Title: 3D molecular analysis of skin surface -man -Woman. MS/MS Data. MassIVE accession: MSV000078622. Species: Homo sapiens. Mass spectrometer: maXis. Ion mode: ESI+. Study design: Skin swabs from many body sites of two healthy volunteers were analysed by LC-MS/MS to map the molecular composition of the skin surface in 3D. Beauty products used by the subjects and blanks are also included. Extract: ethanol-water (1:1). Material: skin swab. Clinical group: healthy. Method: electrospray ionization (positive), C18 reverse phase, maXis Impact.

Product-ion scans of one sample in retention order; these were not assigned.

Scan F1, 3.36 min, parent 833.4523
mz,intensity
136.042,85
278.828,83
326.109,100
326.889,77
454.181,79
455.144,91
463.003,81
550.153,77
813.710,79
823.909,81

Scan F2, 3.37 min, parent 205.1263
mz,intensity
99.047,19
112.032,21
112.065,25
133.041,17
145.061,19
161.984,23
167.090,19
178.121,100
179.124,17
184.094,21

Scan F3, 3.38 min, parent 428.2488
mz,intensity
102.071,34
117.088,38
133.088,38
155.104,36
177.113,95
221.142,100
243.150,92
265.159,42
287.178,36
360.120,40

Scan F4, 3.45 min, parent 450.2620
mz,intensity
124.082,60
133.088,79
155.098,64
168.107,58
177.113,100
199.124,75
265.166,88
304.847,56
356.150,57
447.728,64

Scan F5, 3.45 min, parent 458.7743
mz,intensity
133.093,39
210.115,35
217.044,35
221.142,37
254.150,39
274.185,41
307.169,35
309.202,43
417.731,40
450.270,100

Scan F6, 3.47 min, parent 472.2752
mz,intensity
133.084,34
177.113,100
199.131,56
221.140,54
222.140,25
243.148,49
265.169,28
353.219,58
375.222,23
469.246,23

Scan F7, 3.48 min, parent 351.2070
mz,intensity
129.077,69
149.008,66
160.136,86
186.964,75
207.016,91
233.083,70
238.120,100
254.875,75
331.011,72
349.164,83

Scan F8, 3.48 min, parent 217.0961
mz,intensity
110.977,53
112.046,62
123.836,57
131.011,87
166.065,62
198.947,43
200.046,72
201.860,50
206.115,100

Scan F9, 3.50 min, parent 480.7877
mz,intensity
124.078,65
166.096,83
186.086,73
188.105,70
189.112,100
209.771,64
423.244,82
458.781,77
462.275,70
479.261,92

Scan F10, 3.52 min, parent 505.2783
mz,intensity
177.115,47
187.100,37
255.148,38
377.698,40
395.224,43
462.408,37
494.296,91
494.799,62
502.810,100
503.319,52

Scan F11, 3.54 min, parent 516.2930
mz,intensity
133.088,55
177.114,31
221.139,33
232.127,20
243.149,30
265.167,29
287.682,34
513.799,49
514.306,35
516.298,100

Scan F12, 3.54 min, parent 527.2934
mz,intensity
133.087,71
144.082,47
232.130,40
253.137,49
254.137,100
276.155,62
516.702,39
524.261,44
524.826,85
525.331,85

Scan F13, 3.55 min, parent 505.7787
mz,intensity
210.117,96
220.019,96
252.039,90
254.141,87
274.212,96
289.096,92
409.084,94
488.199,90
502.814,94
503.818,100

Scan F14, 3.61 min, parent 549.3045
mz,intensity
155.022,15
188.107,15
320.178,15
468.160,16
505.101,14
526.513,14
527.305,16
546.840,22
547.336,28
549.313,100

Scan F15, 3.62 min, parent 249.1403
mz,intensity
121.014,56
131.956,7
148.031,44
207.099,56
230.804,61
247.073,21
247.135,100

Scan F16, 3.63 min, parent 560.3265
mz,intensity
133.089,100
221.136,87
243.151,59
287.175,36
331.119,38
441.287,38
494.804,37
529.025,36
557.442,38
557.844,85

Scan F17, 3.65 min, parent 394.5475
mz,intensity
149.023,78
150.031,94
188.106,95
232.124,83
233.065,81
254.135,81
297.113,100
309.143,98
337.111,78
386.834,90

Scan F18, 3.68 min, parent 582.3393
mz,intensity
124.082,97
134.095,84
146.093,80
207.013,73
221.140,88
308.940,91
309.181,88
323.155,77
518.368,100
529.836,83

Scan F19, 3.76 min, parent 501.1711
mz,intensity
133.090,28
152.061,28
190.992,23
247.056,24
408.122,29
441.149,100
442.154,30
460.553,29
469.242,24
496.936,28

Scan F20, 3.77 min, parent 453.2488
mz,intensity
259.150,44
298.167,56
323.847,50
345.864,45
445.943,81
447.249,68
447.290,100
447.916,73
451.242,44
451.291,45

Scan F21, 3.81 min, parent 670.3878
mz,intensity
132.862,93
251.168,78
283.175,90
298.112,83
338.212,81
405.914,81
531.192,85
627.117,100
667.260,78
668.381,80

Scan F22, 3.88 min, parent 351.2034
mz,intensity
204.865,36
262.048,43
292.269,43
294.167,38
298.136,40
306.050,48
341.863,37
349.159,44
349.168,45
349.197,100

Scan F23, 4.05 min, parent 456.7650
mz,intensity
124.082,62
133.090,100
155.100,83
168.105,52
177.114,54
265.165,63
280.165,55
337.202,62
359.059,55
410.280,54

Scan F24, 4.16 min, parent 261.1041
mz,intensity
127.886,57
200.077,77
208.085,94
232.185,79
238.053,100

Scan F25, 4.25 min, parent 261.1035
mz,intensity
94.961,100
133.016,100
157.205,38
167.875,98
223.043,56
255.262,92

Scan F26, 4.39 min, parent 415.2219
mz,intensity
177.110,54
181.082,57
208.780,62
209.157,63
227.126,71
329.131,56
377.137,57
379.219,59
391.907,80
413.270,100

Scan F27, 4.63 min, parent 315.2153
mz,intensity
86.894,66
130.999,66
135.007,91
151.115,78
219.090,100
230.898,95
281.249,95
296.297,66
297.140,71
299.213,90

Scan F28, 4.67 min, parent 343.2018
mz,intensity
125.002,83
172.016,89
211.041,89
227.202,83
227.229,85
236.070,100
281.209,94
292.177,98
306.991,91
341.253,91

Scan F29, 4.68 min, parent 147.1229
mz,intensity
90.858,50
107.058,43
111.104,47
117.045,54
120.113,45
121.042,63
129.116,100
132.069,40
138.123,41
139.126,58

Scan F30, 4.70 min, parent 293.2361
mz,intensity
105.070,20
115.047,25
142.124,23
160.135,100
168.058,25
211.081,20
241.204,30
248.096,20
251.909,23
274.224,45

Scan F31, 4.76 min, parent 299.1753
mz,intensity
111.113,56
112.137,64
113.062,51
131.111,53
177.013,68
240.232,69
241.244,58
257.244,100
258.260,65
265.023,58

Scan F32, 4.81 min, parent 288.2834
mz,intensity
140.111,100
171.017,54
185.051,41
195.851,46
209.074,51
245.997,50
248.165,42
253.206,57
286.039,49
286.280,83

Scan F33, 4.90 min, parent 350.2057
mz,intensity
136.084,100
167.067,74
237.028,96
260.090,100
271.165,77
273.145,92
288.996,45
291.297,28
348.073,72

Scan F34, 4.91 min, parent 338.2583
mz,intensity
135.122,53
151.010,40
181.916,82
209.082,87
223.049,16
238.879,60
244.987,96
261.983,100
279.922,24
336.216,84

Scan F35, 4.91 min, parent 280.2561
mz,intensity
220.929,63
221.041,72
221.118,87
243.171,100
245.080,85
249.216,93
253.051,56
263.910,57
271.119,85
278.249,76

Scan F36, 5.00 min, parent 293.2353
mz,intensity
89.041,31
142.120,31
159.942,31
160.134,100
161.136,32
207.099,36
250.147,50
255.100,39
273.096,31
273.219,75

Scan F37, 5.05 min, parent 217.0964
mz,intensity
133.929,70
155.025,70
158.922,50
158.962,72
177.013,69
183.102,78
199.068,50
201.097,44
203.835,27
204.996,100

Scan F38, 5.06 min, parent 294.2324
mz,intensity
98.988,51
121.106,58
138.027,44
160.132,100
179.178,52
238.163,51
243.994,65
252.229,52
275.211,43
277.216,48

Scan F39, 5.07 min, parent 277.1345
mz,intensity
107.009,98
148.024,83
201.860,72
218.013,78
223.840,91
235.966,96
248.899,91
254.011,83
275.152,100

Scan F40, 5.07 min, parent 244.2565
mz,intensity
91.910,47
129.956,97
163.152,67
171.029,100
175.112,43
180.122,81
181.991,71
192.132,71
194.095,38
222.758,22

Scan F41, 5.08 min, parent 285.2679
mz,intensity
98.978,53
144.096,83
214.268,56
224.937,42
227.737,43
247.081,42
248.981,42
266.259,100
269.173,52
283.185,44

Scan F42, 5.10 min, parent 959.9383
mz,intensity
157.100,83
587.722,74
637.250,81
694.124,76
765.885,76
777.717,80
829.953,100
876.536,94
887.974,94
888.110,81

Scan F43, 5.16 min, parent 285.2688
mz,intensity
95.085,49
149.137,46
187.166,50
193.996,47
209.143,43
224.946,47
243.230,48
244.094,63
268.263,100
269.270,82

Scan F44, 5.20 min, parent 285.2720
mz,intensity
193.996,73
196.959,70
221.139,83
225.131,78
243.093,72
249.987,72
256.122,78
266.224,100
268.262,78
283.175,92

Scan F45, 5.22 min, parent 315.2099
mz,intensity
163.152,68
164.160,74
190.030,83
225.983,100
226.885,82
253.017,68
257.050,82
261.137,71
278.247,68
281.243,73

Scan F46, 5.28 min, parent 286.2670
mz,intensity
116.115,10
130.124,10
173.090,11
201.188,11
207.122,10
227.140,10
240.248,14
266.061,11
268.263,100
269.267,12

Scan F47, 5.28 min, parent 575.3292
mz,intensity
146.098,48
168.110,32
203.958,34
211.134,38
374.865,42
534.827,34
543.473,33
547.647,36
557.358,33
575.332,100

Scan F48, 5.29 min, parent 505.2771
mz,intensity
129.075,53
207.145,53
353.011,48
365.184,58
409.056,67
466.045,51
479.258,52
485.162,66
499.233,55
505.276,100

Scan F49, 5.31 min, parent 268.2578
mz,intensity
97.100,76
177.003,47
205.119,26
209.120,60
222.060,61
229.141,86
236.089,100
239.061,89
251.196,40
258.785,56

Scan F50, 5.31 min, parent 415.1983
mz,intensity
119.083,85
119.101,75
156.899,50
271.195,44
281.143,44
292.930,49
297.103,52
304.965,44
349.296,52
413.291,100

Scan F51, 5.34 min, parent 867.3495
mz,intensity
83.090,9
309.041,7
320.032,7
357.346,8
453.166,100
454.169,26
455.163,24
458.190,9
679.225,8
744.665,7

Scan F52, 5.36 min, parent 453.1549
mz,intensity
136.040,84
154.008,100
262.938,76
310.232,90
331.077,71
347.932,76
388.209,88
413.255,80
429.177,73
451.230,84

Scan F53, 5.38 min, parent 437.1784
mz,intensity
131.006,72
182.109,59
237.093,60
289.869,60
303.674,53
312.117,57
350.189,63
376.971,56
419.274,68
435.276,100

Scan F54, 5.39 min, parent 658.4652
mz,intensity
154.112,68
213.166,55
297.141,56
311.924,54
391.132,62
397.221,66
454.262,100
456.938,59
616.680,57
634.545,68

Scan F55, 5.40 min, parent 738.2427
mz,intensity
218.054,69
310.236,73
340.933,69
359.045,83
412.889,76
437.063,69
543.204,100
544.039,86
564.106,81
726.879,70

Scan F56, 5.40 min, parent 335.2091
mz,intensity
187.055,72
242.970,63
244.013,81
245.059,68
295.059,77
297.227,77
333.151,65
333.208,100
333.318,68
335.214,84

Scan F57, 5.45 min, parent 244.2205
mz,intensity
157.997,58
165.059,64
180.807,36
202.180,59
205.119,15
208.232,29
226.043,55
227.203,100
227.224,36
242.092,48

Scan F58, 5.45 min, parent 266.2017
mz,intensity
102.087,27
131.004,34
171.124,51
172.957,30
177.000,31
198.981,31
206.890,29
232.088,29
251.193,33
266.205,100

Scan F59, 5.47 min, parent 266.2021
mz,intensity
124.895,80
135.009,85
169.095,80
206.041,82
207.105,71
208.948,100
227.122,56
236.114,73
243.932,89
264.169,64

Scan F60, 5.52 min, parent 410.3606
mz,intensity
99.042,89
276.239,96
281.143,91
293.240,98
301.124,98
323.230,100
355.190,94
367.370,96
371.121,91
393.344,87

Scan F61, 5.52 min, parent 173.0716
mz,intensity
107.935,65
109.971,60
112.853,100
113.961,32
116.055,85
130.011,60
146.997,68
171.065,48

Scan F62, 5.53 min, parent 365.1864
mz,intensity
126.032,48
185.908,39
241.081,42
249.968,45
253.714,43
257.992,41
325.050,39
363.162,49
363.216,38
365.192,100

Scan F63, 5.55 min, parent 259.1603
mz,intensity
103.079,40
132.966,13
132.991,45
183.069,51
224.051,55
237.219,44
257.102,100

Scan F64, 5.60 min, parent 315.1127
mz,intensity
105.037,32
125.107,19
140.104,20
149.059,100
220.970,22
239.067,18
264.991,19
280.076,19
313.217,22
313.319,20

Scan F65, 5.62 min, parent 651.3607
mz,intensity
142.064,61
203.949,86
271.995,63
338.102,73
432.142,59
446.529,61
521.659,92
564.537,69
649.308,65
649.357,100

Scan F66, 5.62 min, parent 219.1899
mz,intensity
98.988,32
112.990,27
136.958,25
149.005,38
185.002,35
211.973,4
217.106,100

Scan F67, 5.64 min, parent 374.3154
mz,intensity
79.894,35
193.115,30
223.058,28
229.217,28
230.188,30
255.230,100
315.131,28
337.806,37
371.267,30
372.305,52

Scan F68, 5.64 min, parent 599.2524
mz,intensity
209.123,54
236.064,62
277.103,47
311.126,100
312.129,53
313.133,49
353.250,60
558.096,61
596.089,63
597.332,51

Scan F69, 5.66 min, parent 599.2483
mz,intensity
142.940,81
291.205,71
303.337,76
311.122,98
314.142,73
366.211,66
428.209,95
447.050,100
503.850,71
526.241,64

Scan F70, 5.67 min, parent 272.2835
mz,intensity
152.945,52
160.146,100
212.994,53
235.206,71
237.185,85
246.159,64
254.287,60
261.961,85

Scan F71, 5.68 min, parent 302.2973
mz,intensity
132.004,38
164.984,31
174.991,32
212.240,29
233.096,22
267.179,27
282.278,24
284.294,100
285.300,57
287.205,23

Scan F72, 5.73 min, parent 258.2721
mz,intensity
131.002,58
159.175,77
162.007,23
194.018,88
211.018,77
231.152,68
234.002,79
256.227,79
256.299,100

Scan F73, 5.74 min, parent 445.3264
mz,intensity
188.079,74
192.077,88
197.113,84
221.142,84
296.027,84
307.068,82
353.141,100
359.045,82
387.245,86
443.267,76

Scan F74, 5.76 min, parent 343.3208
mz,intensity
177.019,18
252.055,21
255.234,28
267.159,22
282.280,100
283.282,21
284.291,24
326.305,24
326.334,26
327.329,22

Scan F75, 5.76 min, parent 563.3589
mz,intensity
135.046,100
173.082,68
268.022,77
337.115,70
423.310,70
447.269,82
450.968,70
519.506,86
561.340,84
561.377,82

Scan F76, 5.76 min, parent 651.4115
mz,intensity
192.107,71
296.222,65
372.107,100
401.320,63
503.568,76
530.821,84
535.227,71
539.901,70
569.678,73
621.622,67

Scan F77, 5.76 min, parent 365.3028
mz,intensity
145.980,100
229.199,59
267.150,65
281.296,54
281.951,66
292.150,65
302.949,44
324.838,51
325.140,56
363.167,43

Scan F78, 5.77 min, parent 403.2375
mz,intensity
189.934,49
238.960,38
265.153,34
274.324,50
281.249,77
287.951,43
288.248,36
400.353,100
401.249,32
401.339,64

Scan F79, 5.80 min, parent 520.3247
mz,intensity
98.988,100
125.002,75
184.076,81
337.130,73
337.272,72
352.136,88
389.222,95
502.323,69
503.345,73
518.358,70

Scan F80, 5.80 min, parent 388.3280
mz,intensity
95.085,72
151.144,89
159.080,98
171.038,61
196.953,67
252.979,74
269.240,70
270.265,100
350.923,54
369.669,57

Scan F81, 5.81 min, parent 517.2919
mz,intensity
184.072,100
189.115,32
247.113,32
423.032,27
437.213,28
439.033,25
475.119,27
489.489,27
490.000,36
515.347,32

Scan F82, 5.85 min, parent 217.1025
mz,intensity
77.023,60
131.004,47
170.820,37
177.007,50
182.110,59
199.113,57
215.054,63
215.095,100
215.146,47

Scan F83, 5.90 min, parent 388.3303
mz,intensity
177.141,86
236.034,80
269.248,92
270.251,92
279.155,61
295.008,100
298.948,67
304.219,61
307.023,63
348.278,76

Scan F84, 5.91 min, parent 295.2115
mz,intensity
98.986,28
137.101,38
160.136,100
161.141,33
237.124,42
239.242,31
257.248,39
280.236,33
292.984,40
293.244,54

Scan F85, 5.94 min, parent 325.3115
mz,intensity
92.027,53
125.111,58
155.062,48
181.139,53
248.278,58
267.264,51
281.295,55
283.276,54
285.275,100
293.172,51

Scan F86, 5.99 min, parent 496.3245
mz,intensity
104.112,100
156.949,58
184.076,57
264.994,52
269.991,56
409.008,60
409.141,46
435.143,62
469.083,64
478.329,89

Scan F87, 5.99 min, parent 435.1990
mz,intensity
231.925,51
321.146,100
341.150,65
344.917,53
348.007,65
361.126,68
376.168,68
420.816,51
426.227,72
433.203,57

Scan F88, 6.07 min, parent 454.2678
mz,intensity
186.195,90
333.184,80
336.162,94
349.151,100
355.119,80
355.159,98
424.101,80
443.795,82
447.253,88
452.318,90

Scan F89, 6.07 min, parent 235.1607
mz,intensity
128.989,98
163.070,87
171.072,58
173.043,73
191.127,67
192.058,71
216.162,100
233.153,69

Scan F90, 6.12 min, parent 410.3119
mz,intensity
87.100,68
132.095,79
164.893,85
267.179,83
317.176,100
349.940,74
350.293,81
371.167,91
373.287,70
390.101,70

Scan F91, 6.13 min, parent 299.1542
mz,intensity
109.102,100
135.104,71
139.117,93
169.123,69
172.003,73
206.006,69
253.140,85
257.133,67
275.254,69
297.100,95

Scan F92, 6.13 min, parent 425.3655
mz,intensity
226.972,22
277.213,23
296.939,23
322.305,100
323.314,26
340.996,23
364.936,30
382.953,26
423.380,33
425.368,62

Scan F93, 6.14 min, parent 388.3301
mz,intensity
114.095,77
132.098,81
160.138,100
200.951,77
283.266,70
288.035,68
312.212,67
318.979,82
349.170,100
370.320,58

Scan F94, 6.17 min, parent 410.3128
mz,intensity
117.131,86
121.075,58
164.170,68
323.019,66
324.231,75
325.176,71
350.297,100
365.199,75
389.284,75
392.783,86

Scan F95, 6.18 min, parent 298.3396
mz,intensity
158.115,59
193.162,85
203.066,88
211.096,52
221.032,71
229.030,66
233.068,59
243.215,69
257.250,100
263.238,78

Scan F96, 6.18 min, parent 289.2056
mz,intensity
106.088,100
141.071,96
159.080,69
160.133,72
214.009,70
215.061,87
220.935,78
248.152,85
273.211,83
287.073,74

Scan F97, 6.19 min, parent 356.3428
mz,intensity
228.124,83
247.191,97
263.238,90
264.965,83
294.235,90
298.955,76
322.168,86
331.290,100
339.377,95
354.316,78

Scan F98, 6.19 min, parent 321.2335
mz,intensity
83.095,11
131.944,38
184.118,46
192.958,31
232.941,27
243.976,37
261.201,58
277.905,30
314.234,49
319.224,100

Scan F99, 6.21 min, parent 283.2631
mz,intensity
125.140,98
139.149,70
147.120,74
157.121,79
163.152,92
197.124,74
213.096,96
215.272,100
247.240,75
281.170,91

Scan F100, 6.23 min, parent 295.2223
mz,intensity
131.166,13
133.915,13
160.135,71
160.166,13
180.151,16
186.233,19
203.109,12
239.238,12
293.207,19
293.243,100

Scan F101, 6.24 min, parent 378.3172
mz,intensity
98.075,9
203.083,8
229.102,10
235.093,10
292.732,8
297.241,100
298.244,10
318.144,8
319.174,8
349.184,8

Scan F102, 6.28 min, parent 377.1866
mz,intensity
106.939,32
207.213,38
230.152,29
295.199,53
297.243,100
298.246,26
332.015,18
334.886,25
375.142,39
375.296,26

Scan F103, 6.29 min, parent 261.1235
mz,intensity
130.997,86
158.025,90
227.043,61
243.165,100
248.112,55
259.080,55
259.167,82

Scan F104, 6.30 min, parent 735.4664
mz,intensity
134.083,46
309.195,70
331.196,58
365.131,45
393.344,100
413.746,53
421.235,55
663.513,53
732.707,54
732.840,46

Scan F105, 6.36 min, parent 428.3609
mz,intensity
109.113,23
129.972,15
139.053,17
223.108,15
304.844,16
309.277,100
310.272,30
324.365,17
359.735,18
387.280,18

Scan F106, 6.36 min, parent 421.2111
mz,intensity
140.073,9
149.024,9
313.205,10
319.295,12
325.262,9
341.266,100
342.269,34
343.024,9
343.276,10
349.017,9

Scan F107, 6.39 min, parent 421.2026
mz,intensity
172.873,16
191.126,18
260.045,17
298.171,13
335.185,14
336.195,18
341.264,100
342.271,44
381.086,14
384.684,18

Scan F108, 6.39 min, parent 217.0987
mz,intensity
91.101,96
115.982,31
117.047,82
117.073,100
159.017,86
174.991,82
181.136,35
214.793,75

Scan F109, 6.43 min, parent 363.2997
mz,intensity
106.863,58
146.977,90
175.154,69
203.117,63
205.110,69
250.078,100
271.156,59
273.909,59
323.226,56
363.303,63

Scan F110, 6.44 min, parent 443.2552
mz,intensity
177.110,11
195.126,35
342.243,15
358.920,13
363.312,100
364.100,17
364.313,19
400.667,14
405.185,15
441.271,14

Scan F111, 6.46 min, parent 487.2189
mz,intensity
144.075,100
173.788,50
222.974,46
305.160,51
314.855,51
322.726,65
339.154,45
415.363,44
432.027,53
480.588,57

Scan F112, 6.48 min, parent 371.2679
mz,intensity
140.953,84
184.943,59
259.237,65
277.083,59
283.264,65
311.306,58
320.841,59
369.106,100
369.169,65
369.222,59

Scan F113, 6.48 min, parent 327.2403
mz,intensity
135.048,100
142.957,76
161.104,81
191.182,66
200.835,68
267.280,61
286.282,59
303.289,73
312.058,58
325.269,58

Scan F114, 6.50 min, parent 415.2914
mz,intensity
121.029,23
245.062,30
271.084,20
297.279,100
317.321,25
325.983,25
348.694,34
373.163,22
413.097,39
413.264,31

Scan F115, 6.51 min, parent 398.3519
mz,intensity
105.072,82
277.153,96
299.161,82
309.279,84
329.225,80
333.202,82
338.216,100
339.159,80
354.331,86
390.074,88

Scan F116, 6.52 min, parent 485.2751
mz,intensity
144.077,45
146.091,40
232.133,65
265.159,48
398.221,38
407.332,100
417.020,42
422.283,48
445.222,44
482.815,40

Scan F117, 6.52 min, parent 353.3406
mz,intensity
98.001,73
127.100,70
171.054,66
283.122,84
309.323,100
313.291,64
314.315,70
321.350,86
331.301,97
351.298,70

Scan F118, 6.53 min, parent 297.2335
mz,intensity
95.093,45
123.116,45
226.947,43
239.232,49
257.027,47
275.267,44
279.230,100
294.242,40
295.191,47
297.237,66
